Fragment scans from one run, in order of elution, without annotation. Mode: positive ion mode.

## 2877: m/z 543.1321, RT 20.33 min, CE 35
main peaks [over 25%] at m/z 381.1759.

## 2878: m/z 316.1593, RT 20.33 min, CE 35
main peaks [over 25%] at m/z 298.0118 298.7928.
other peaks [up to 25%] at m/z 116.9315 181.9961 270.0912 270.8107 272.1537 273.1554 274.1026 307.0961.

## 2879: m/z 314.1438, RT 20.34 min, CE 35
main peaks [over 25%] at m/z 116.9713 278.9301 296.3488.
other peaks [up to 25%] at m/z 99.0025 269.1007 271.0639 278.2845 285.6847 286.3286 297.2408.

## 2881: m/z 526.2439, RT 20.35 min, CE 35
main peaks [over 25%] at m/z 182.1779 365.1258.
other peaks [up to 25%] at m/z 164.8468 182.9966 305.0679 322.1445 349.9130 392.0650 437.4146 444.1690.

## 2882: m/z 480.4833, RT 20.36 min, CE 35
main peaks [over 25%] at m/z 182.0486.
other peaks [up to 25%] at m/z 135.9221 165.0585.

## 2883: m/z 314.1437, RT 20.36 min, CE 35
main peaks [over 25%] at m/z 116.9920 278.9104 296.1822.
other peaks [up to 25%] at m/z 98.9811 261.2400 273.0353 278.1964 286.2581 296.9861 300.2262.

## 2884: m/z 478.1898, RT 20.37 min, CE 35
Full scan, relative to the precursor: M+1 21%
main peaks [over 25%] at m/z 182.0007.
other peaks [up to 25%] at m/z 146.9710 165.0622 459.7382.

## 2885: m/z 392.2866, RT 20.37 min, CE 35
main peaks [over 25%] at m/z 148.9550 149.9936.
other peaks [up to 25%] at m/z 167.0686 168.0529 182.1225 261.2642 278.8444 279.9370 346.9789 375.3482.

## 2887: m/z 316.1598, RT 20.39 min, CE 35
main peaks [over 25%] at m/z 137.0019 298.6788.
other peaks [up to 25%] at m/z 154.1132 271.2156 281.0231.

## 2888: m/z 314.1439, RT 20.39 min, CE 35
main peaks [over 25%] at m/z 116.9024 278.7768.
other peaks [up to 25%] at m/z 98.9328 276.9802 277.9107 286.2025.

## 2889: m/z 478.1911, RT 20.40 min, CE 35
main peaks [over 25%] at m/z 182.0789.
other peaks [up to 25%] at m/z 164.9311.

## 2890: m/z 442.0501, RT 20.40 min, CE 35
main peaks [over 25%] at m/z 182.1137 204.8968 315.8390 335.9367 368.0873 368.8782 382.9470 395.9689 405.1572 425.8191.

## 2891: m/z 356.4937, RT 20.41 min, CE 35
main peaks [over 25%] at m/z 177.0324 242.2694 294.2404 333.3033 339.2072.
other peaks [up to 25%] at m/z 228.1294 308.1989 320.7209 328.2931 340.3351.

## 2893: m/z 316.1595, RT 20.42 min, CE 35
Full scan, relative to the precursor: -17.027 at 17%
main peaks [over 25%] at m/z 136.9658 298.1240 298.9065.
other peaks [up to 25%] at m/z 270.9872 281.0168 297.2578.

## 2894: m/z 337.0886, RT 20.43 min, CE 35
main peaks [over 25%] at m/z 319.1669.
other peaks [up to 25%] at m/z 173.9272 175.1011 234.8957 250.7782 291.1885 293.1418 301.2129 315.8177 318.3779.

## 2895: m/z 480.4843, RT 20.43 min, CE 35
main peaks [over 25%] at m/z 182.0316.
other peaks [up to 25%] at m/z 147.0653 164.9702.

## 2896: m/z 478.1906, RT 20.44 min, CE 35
main peaks [over 25%] at m/z 181.9536.
other peaks [up to 25%] at m/z 135.9970 146.9714 165.0510 460.1602.

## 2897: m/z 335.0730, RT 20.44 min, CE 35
main peaks [over 25%] at m/z 226.8029 261.0711 263.1286 289.0629 290.1596 291.2218 307.1267 317.1721.
other peaks [up to 25%] at m/z 225.1393 258.8270.

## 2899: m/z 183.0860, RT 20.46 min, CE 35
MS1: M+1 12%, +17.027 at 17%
main peaks [over 25%] at m/z 147.0006 164.9997 165.9802.
other peaks [up to 25%] at m/z 129.0353 136.0467 137.0264 141.9423.

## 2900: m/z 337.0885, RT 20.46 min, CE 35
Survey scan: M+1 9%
main peaks [over 25%] at m/z 174.1816 175.0737 271.7278 291.1254 309.0781 319.1277.
other peaks [up to 25%] at m/z 206.9850 241.0265 293.1628 320.2490.

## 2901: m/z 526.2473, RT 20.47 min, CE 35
main peaks [over 25%] at m/z 164.9684 182.1183 183.0342 300.3178 349.8477 351.2527 352.1093 365.3222 507.7440.
other peaks [up to 25%] at m/z 516.7385.

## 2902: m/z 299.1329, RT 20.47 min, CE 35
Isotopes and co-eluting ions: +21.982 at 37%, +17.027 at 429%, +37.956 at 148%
main peaks [over 25%] at m/z 136.9473 281.0106 283.0814.
other peaks [up to 25%] at m/z 119.0291 213.9981 237.1670 239.1323 261.1969 271.1353 284.1714.

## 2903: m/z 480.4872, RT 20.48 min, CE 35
main peaks [over 25%] at m/z 182.0795.
other peaks [up to 25%] at m/z 147.0145 165.0468.

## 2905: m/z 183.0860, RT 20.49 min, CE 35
main peaks [over 25%] at m/z 146.9378 164.9746 165.9549.
other peaks [up to 25%] at m/z 68.9825 110.9292 128.9631 137.0018 141.8339.

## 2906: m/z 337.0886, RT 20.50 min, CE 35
main peaks [over 25%] at m/z 174.2035 291.0578 301.2420 309.1215 318.3421 319.1949.
other peaks [up to 25%] at m/z 246.9538 255.0581 292.7473 306.9068.

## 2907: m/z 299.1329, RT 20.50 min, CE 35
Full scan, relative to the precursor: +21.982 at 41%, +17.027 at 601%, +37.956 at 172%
main peaks [over 25%] at m/z 136.9562 281.0706 283.0983.
other peaks [up to 25%] at m/z 100.9806 118.9635 239.1078 253.1546 258.0447 263.2317 271.0867.

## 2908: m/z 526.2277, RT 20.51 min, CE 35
main peaks [over 25%] at m/z 182.2144 323.3989 344.3228 346.8814 349.8643 351.9684 365.3195 396.2335 507.9683 509.1555.

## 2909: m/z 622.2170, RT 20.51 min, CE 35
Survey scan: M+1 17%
main peaks [over 25%] at m/z 255.0615 264.8476 322.7878 586.7420.
other peaks [up to 25%] at m/z 229.0533 397.0580 418.4432 436.6823 453.8231 585.9382.

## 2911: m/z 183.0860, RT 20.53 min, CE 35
main peaks [over 25%] at m/z 146.9311 164.9690.
other peaks [up to 25%] at m/z 68.9678 128.9925 137.0721 141.9785 166.0020.

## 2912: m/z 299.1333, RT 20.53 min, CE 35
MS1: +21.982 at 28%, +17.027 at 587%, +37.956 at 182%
main peaks [over 25%] at m/z 136.9358 281.1068 283.0919.
other peaks [up to 25%] at m/z 100.8614 118.8656 239.1303 240.2031 253.1179 263.1157 269.3087.

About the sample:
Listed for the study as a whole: Petroselinum crispum, blank sample
MS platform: LTQ-FT (Thermo Fisher Scientific)
Run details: cultivar: Paramount; organism: Petroselinum crispum; tissue: shoot; treatment: greenhouse grown, 34S labeled
Title: LC-MS analysis of parsley
Repository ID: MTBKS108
